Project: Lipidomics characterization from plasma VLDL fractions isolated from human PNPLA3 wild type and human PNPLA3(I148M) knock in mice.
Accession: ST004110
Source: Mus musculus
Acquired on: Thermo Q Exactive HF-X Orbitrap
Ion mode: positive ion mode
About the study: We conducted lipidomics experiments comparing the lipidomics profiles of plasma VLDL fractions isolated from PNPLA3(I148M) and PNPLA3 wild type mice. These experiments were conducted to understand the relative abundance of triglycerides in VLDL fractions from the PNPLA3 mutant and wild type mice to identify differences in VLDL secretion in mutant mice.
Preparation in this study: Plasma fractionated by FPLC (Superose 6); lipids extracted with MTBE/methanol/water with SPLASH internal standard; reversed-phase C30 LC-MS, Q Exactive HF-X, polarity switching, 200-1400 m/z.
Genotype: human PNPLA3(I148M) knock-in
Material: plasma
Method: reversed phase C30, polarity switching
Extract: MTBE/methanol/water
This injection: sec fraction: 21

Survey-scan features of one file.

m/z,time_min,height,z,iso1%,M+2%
311.2558,21.79,1.7e5,-,-,-
556.4425,21.81,2.5e5,-,-,-
308.2432,21.81,2.2e5,-,-,-
249.1560,21.81,1.8e5,-,-,-
466.3766,21.81,1.8e5,-,-,-
311.1828,21.81,1.6e5,-,-,-
457.2773,21.81,1.6e5,-,-,-
212.1587,21.81,1.5e5,-,-,-
619.5961,21.81,1.3e5,-,-,-
376.3186,21.82,4.9e5,-,-,-
940.8323,21.82,4.4e5,1,54,-
739.5726,21.82,3.3e5,-,-,-
329.1935,21.82,2.1e5,-,-,-
385.2927,21.82,1.9e5,-,-,-
571.4614,21.82,1.9e5,-,-,-
356.2854,21.82,1.5e5,-,-,-
1004.8642,21.84,3.6e5,-,-,-
770.6903,21.84,2.5e5,-,-,-
705.5913,21.84,2.1e5,-,-,-
751.6329,21.84,1.9e5,-,-,-
212.1396,21.84,1.8e5,-,-,-
415.3032,21.85,2.5e5,-,-,-
858.7927,21.85,2.3e5,-,-,-
744.6745,21.85,1.9e5,-,-,-
251.1253,21.85,1.7e5,-,-,-
425.2872,21.85,1.6e5,-,-,-
372.2800,21.85,1.6e5,-,-,-
739.7042,21.85,1.5e5,-,-,-
895.7728,21.86,4.8e5,1,66,-
961.8561,21.86,3.0e5,1,76,-
551.2408,21.86,2.6e5,-,-,-
686.4397,21.86,1.9e5,-,-,-
222.1348,21.86,1.8e5,-,-,-
378.3210,21.86,1.4e5,-,-,-
787.6878,21.86,1.2e5,-,-,-
914.8185,21.88,4.9e5,1,58,-
413.2662,21.88,4.5e5,-,-,-
659.6039,21.88,2.3e5,-,-,-
344.1761,21.89,3.3e5,-,-,-
483.2721,21.89,1.8e5,-,-,-
340.3323,21.89,1.8e5,-,-,-
301.1262,21.89,1.6e5,-,-,-
341.1570,21.89,1.6e5,-,-,-
409.3121,21.91,4.0e5,-,-,-
869.7584,21.91,3.8e5,1,64,-
323.1453,21.91,2.0e5,-,-,-
294.1551,21.91,1.7e5,-,-,-
204.1241,21.91,1.5e5,-,-,-
294.9388,21.91,1.5e5,-,-,-
936.8430,21.92,2.0e5,-,-,-
444.3238,21.92,1.9e5,-,-,-
210.0850,21.92,1.9e5,-,-,-
257.1360,21.92,1.7e5,-,-,-
231.1200,21.92,1.6e5,-,-,-
419.3151,21.92,1.5e5,-,-,-
286.1343,21.92,1.2e5,-,-,-
453.3253,21.94,1.8e5,-,-,-
921.7864,21.94,1.6e5,-,-,-
279.1442,21.94,1.3e5,-,-,-
910.8246,21.95,2.5e5,-,-,-
808.7764,21.95,1.9e5,-,-,-
420.3319,21.95,1.9e5,-,-,-
365.1923,21.95,1.6e5,-,-,-
837.5913,21.95,1.5e5,-,-,-
381.3405,21.95,1.5e5,-,-,-
297.1671,21.95,1.5e5,-,-,-
271.1765,21.95,1.4e5,-,-,-
729.7596,21.95,1.2e5,-,-,-
980.8616,21.97,4.0e5,1,75,-
664.6040,21.97,2.9e5,-,-,-
263.0815,21.97,1.9e5,-,-,-
771.6731,21.97,1.8e5,-,-,-
730.6615,21.97,1.7e5,-,-,-
638.6278,21.97,1.6e5,-,-,-
475.3936,21.97,1.6e5,-,-,-
408.3323,21.97,1.5e5,-,-,-
589.6034,21.97,1.5e5,-,-,-
339.1775,21.97,1.4e5,-,-,-
301.1622,21.98,2.1e5,-,-,-
563.5348,21.98,2.0e5,-,-,-
542.4268,21.98,1.9e5,-,-,-
769.6933,21.98,1.9e5,-,-,-
1042.0267,21.98,1.7e5,-,-,-
839.7471,22.00,2.8e5,-,-,-
761.6586,22.00,1.8e5,-,-,-
222.1712,22.00,1.4e5,-,-,-
936.8057,22.01,3.5e5,-,-,-
876.7593,22.01,1.3e5,-,-,-
933.8594,22.03,5.2e5,-,-,-
452.3581,22.03,2.1e5,-,-,-
311.1448,22.03,1.7e5,-,-,-
309.1536,22.03,1.5e5,-,-,-
201.1235,22.03,1.2e5,-,-,-
243.1565,22.04,1.7e5,-,-,-
288.1302,22.04,1.6e5,-,-,-
680.5788,22.06,3.6e5,-,-,-
717.7246,22.06,2.5e5,-,-,-
443.3344,22.06,2.4e5,-,-,-
658.5107,22.06,2.4e5,-,-,-
430.3644,22.06,2.0e5,-,-,-
469.3934,22.06,1.8e5,-,-,-
266.2228,22.06,1.3e5,-,-,-
1027.9041,22.07,3.0e5,1,82,-
226.2034,22.07,2.0e5,-,-,-
600.4685,22.07,1.7e5,-,-,-
221.1759,22.07,1.7e5,-,-,-
226.2101,22.07,1.5e5,-,-,-
226.4543,22.07,1.3e5,-,-,-
406.2931,22.09,1.9e5,-,-,-
257.1361,22.09,1.6e5,-,-,-
584.4739,22.09,1.6e5,-,-,-
1007.8649,22.10,3.9e5,-,-,-
961.8179,22.10,3.5e5,-,-,-
605.5499,22.10,2.3e5,-,-,-
343.2242,22.10,2.0e5,-,-,-
341.2299,22.10,1.3e5,-,-,-
577.5170,22.12,2.7e5,-,-,-
383.3672,22.12,2.6e5,-,-,-
219.6996,22.12,2.2e5,-,-,-
341.1934,22.12,1.5e5,-,-,-
219.7061,22.12,1.5e5,-,-,-
1001.8860,22.13,5.2e5,1,65,-
374.3029,22.13,4.4e5,-,-,-
739.7042,22.13,2.1e5,-,-,-
432.2808,22.13,1.5e5,-,-,-
860.7656,22.13,1.4e5,-,-,-
225.2073,22.13,1.3e5,-,-,-
989.8636,22.15,2.7e5,-,-,-
291.2538,22.15,2.3e5,-,-,-
761.6723,22.15,2.2e5,-,-,-
221.1012,22.15,1.9e5,-,-,-
205.0748,22.15,1.6e5,-,-,-
440.3139,22.15,1.5e5,-,-,-
212.1588,22.15,1.4e5,-,-,-
646.6694,22.15,1.2e5,-,-,-
722.5894,22.16,4.6e5,-,-,-
685.4360,22.16,3.8e5,-,-,-
759.6733,22.16,3.1e5,-,-,-
437.1935,22.16,2.3e5,-,-,-
915.7791,22.16,2.0e5,-,-,-
524.3678,22.16,1.8e5,-,-,-
982.8789,22.17,5.0e5,-,-,-
814.7151,22.17,2.5e5,-,-,-
860.8075,22.17,2.2e5,-,-,-
341.1570,22.17,2.0e5,-,-,-
669.6294,22.17,1.9e5,-,-,-
278.1601,22.17,1.7e5,-,-,-
561.5723,22.17,1.7e5,-,-,-
331.2092,22.17,1.7e5,-,-,-
293.1720,22.17,1.3e5,-,-,-
270.1560,22.17,1.1e5,-,-,-
760.6665,22.19,4.9e5,-,-,-
409.1983,22.19,2.7e5,-,-,-
231.1201,22.19,2.2e5,-,-,-
212.1394,22.19,1.8e5,-,-,-
518.2603,22.19,1.6e5,-,-,-
249.1563,22.19,1.5e5,-,-,-
272.1857,22.19,1.4e5,-,-,-
476.3069,22.19,1.4e5,-,-,-
368.3160,22.19,1.4e5,-,-,-
337.2343,22.21,1.7e5,-,-,-
327.3006,22.21,1.6e5,-,-,-
264.1811,22.21,1.5e5,-,-,-
283.1871,22.21,1.4e5,-,-,-
294.2278,22.21,1.3e5,-,-,-
962.8550,22.22,2.5e5,-,-,-
686.4400,22.22,2.2e5,-,-,-
279.1441,22.22,1.7e5,-,-,-
848.8085,22.22,1.7e5,-,-,-
354.2851,22.24,1.2e5,-,-,-
397.3832,22.25,2.1e5,-,-,-
913.8423,22.25,2.1e5,-,-,-
356.2853,22.25,2.1e5,-,-,-
325.1984,22.25,1.6e5,-,-,-
730.6582,22.25,1.6e5,-,-,-
220.1057,22.25,1.4e5,-,-,-
457.2773,22.25,1.3e5,-,-,-
407.3348,22.25,1.3e5,-,-,-
230.1242,22.26,2.0e5,-,-,-
970.8806,22.28,2.6e5,1,65,-
310.1122,22.28,1.5e5,-,-,-
876.7598,22.28,1.3e5,-,-,-
327.1779,22.28,1.3e5,-,-,-
886.8233,22.29,4.2e5,1,68,-
640.6035,22.29,2.6e5,-,-,-
1071.9400,22.29,1.7e5,-,-,-
466.3770,22.29,1.7e5,-,-,-
210.0986,22.31,2.0e5,-,-,-
537.5053,22.31,1.6e5,-,-,-
361.0335,22.31,1.5e5,-,-,-
477.4785,22.31,1.4e5,-,-,-
335.9783,22.32,1.7e5,-,-,-
737.6561,22.32,1.7e5,-,-,-
251.1254,22.32,1.5e5,-,-,-
837.5922,22.32,1.4e5,-,-,-
563.5370,22.34,2.7e5,-,-,-
897.7918,22.34,1.8e5,-,-,-
841.7625,22.35,1.9e5,-,-,-
420.3319,22.35,1.7e5,-,-,-
898.7916,22.35,1.6e5,-,-,-
